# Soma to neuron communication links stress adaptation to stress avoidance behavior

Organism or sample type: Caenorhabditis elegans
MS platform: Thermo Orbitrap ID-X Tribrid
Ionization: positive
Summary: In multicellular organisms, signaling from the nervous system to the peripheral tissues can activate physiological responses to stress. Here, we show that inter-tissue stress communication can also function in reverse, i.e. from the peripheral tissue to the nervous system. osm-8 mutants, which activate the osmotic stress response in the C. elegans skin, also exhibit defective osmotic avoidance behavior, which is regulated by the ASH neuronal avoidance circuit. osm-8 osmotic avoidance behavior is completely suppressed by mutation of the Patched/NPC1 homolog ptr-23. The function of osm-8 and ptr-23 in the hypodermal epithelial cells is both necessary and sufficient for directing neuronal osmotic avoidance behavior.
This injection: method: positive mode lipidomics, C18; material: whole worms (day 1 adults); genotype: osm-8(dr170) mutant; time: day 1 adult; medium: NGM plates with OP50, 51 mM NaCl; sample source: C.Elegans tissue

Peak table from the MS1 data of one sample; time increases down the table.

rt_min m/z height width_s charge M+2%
2.60 404.228 2.6e5 143 - -
2.60 327.180 1.3e5 143 - -
2.60 472.290 9.5e4 33 - -
2.60 472.363 9.3e4 87 - -
2.60 504.280 8.6e4 35 - -
2.60 414.233 8.4e4 26 - -
2.63 394.329 1.6e5 14 - -
2.63 634.452 1.6e5 14 - -
2.63 354.337 1.4e5 36 - -
2.63 718.429 1.1e5 64 - -
2.63 267.120 9.8e4 119 - -
2.63 329.211 9.6e4 9 - -
2.63 438.233 9.0e4 62 - -
2.65 618.376 6.6e5 24 1 -
2.65 590.426 2.0e5 14 - -
2.65 460.327 1.5e5 79 - -
2.65 490.337 1.3e5 94 - -
2.65 421.263 1.0e5 76 - -
2.65 262.165 9.1e4 97 - -
2.65 293.175 9.0e4 46 - -
2.65 457.204 8.3e4 11 - -
2.68 556.442 2.9e5 20 - -
2.68 329.157 2.1e5 114 - -
2.68 258.279 1.5e5 11 - -
2.68 366.248 1.3e5 82 - -
2.68 407.247 1.3e5 91 - -
2.68 427.230 1.1e5 70 - -
2.68 328.285 9.5e4 18 - -
2.68 350.181 9.5e4 32 - -
2.68 405.268 8.7e4 27 - -
2.68 686.402 8.5e4 11 - -
2.70 403.233 3.7e5 14 - -
2.70 506.286 3.2e5 6 - -
2.70 304.175 2.9e5 631 - -
2.70 425.215 1.7e5 97 - -
2.70 708.424 1.6e5 23 - -
2.70 636.386 1.2e5 9 - -
2.70 518.332 1.2e5 78 - -
2.70 684.386 1.0e5 14 - -
2.70 448.327 9.1e4 27 - -
2.70 562.358 8.9e4 61 - -
2.70 472.327 8.8e4 29 - -
2.73 445.636 4.9e5 14 3 -
2.73 306.240 3.2e5 11 - -
2.73 512.415 3.2e5 21 1 -
2.73 564.295 2.8e5 8 1 -
2.73 592.327 2.8e5 9 1 -
2.73 546.400 2.2e5 17 - -
2.73 1334.893 2.1e5 15 1 -
2.73 515.384 1.7e5 6 1 -
2.73 499.251 1.3e5 111 - -
2.73 357.191 1.1e5 119 - -
2.73 458.384 1.1e5 50 - -
2.73 326.305 1.1e5 14 - -
2.73 412.378 9.3e4 49 - -
2.73 432.332 8.9e4 30 - -
2.73 414.248 8.4e4 81 - -
2.75 662.403 7.0e5 11 1 -
2.75 570.825 3.1e5 8 2 -
2.75 389.254 2.8e5 9 3 -
2.75 329.196 1.7e5 167 - -
2.75 430.280 1.6e5 90 - -
2.75 383.168 1.5e5 140 - -
2.75 399.199 1.3e5 126 - -
2.75 532.312 1.3e5 62 - -
2.75 1140.642 1.2e5 15 - -
2.75 410.363 1.1e5 11 - -
2.75 492.316 9.4e4 46 - -
2.78 468.389 3.4e5 23 1 -
2.78 488.274 2.2e5 11 - -
2.78 502.374 2.0e5 18 - -
2.78 700.418 1.7e5 23 - -
2.78 343.174 9.5e4 111 - -
2.78 677.422 8.8e4 8 - -
2.80 325.274 3.9e5 9 - -
2.80 424.363 3.3e5 26 - -
2.80 488.322 1.5e5 90 - -
2.80 908.620 1.1e5 6 - -
2.80 452.394 8.8e4 23 - -
2.80 426.270 8.8e4 56 - -
2.83 504.308 8.0e5 8 1 -
2.83 530.322 6.3e5 8 1 -
2.83 418.244 3.4e5 650 - -
2.83 458.347 1.8e5 21 - -
2.83 764.434 1.6e5 14 1 -
2.83 410.238 1.5e5 141 - -
2.83 534.327 1.3e5 84 - -
2.83 347.226 1.2e5 79 - -
2.83 550.322 1.2e5 138 - -
2.83 283.115 1.1e5 112 - -
2.83 714.434 1.1e5 18 - -
2.83 702.536 1.1e5 17 - -
2.83 381.300 1.0e5 88 - -
2.83 552.338 9.2e4 40 - -
2.83 552.301 8.5e4 12 - -
2.85 538.313 3.5e5 6 - -
2.85 594.377 2.9e5 11 1 -
2.85 430.352 1.0e5 30 - -
2.85 568.335 1.0e5 11 - -
2.88 307.263 3.1e5 30 - -
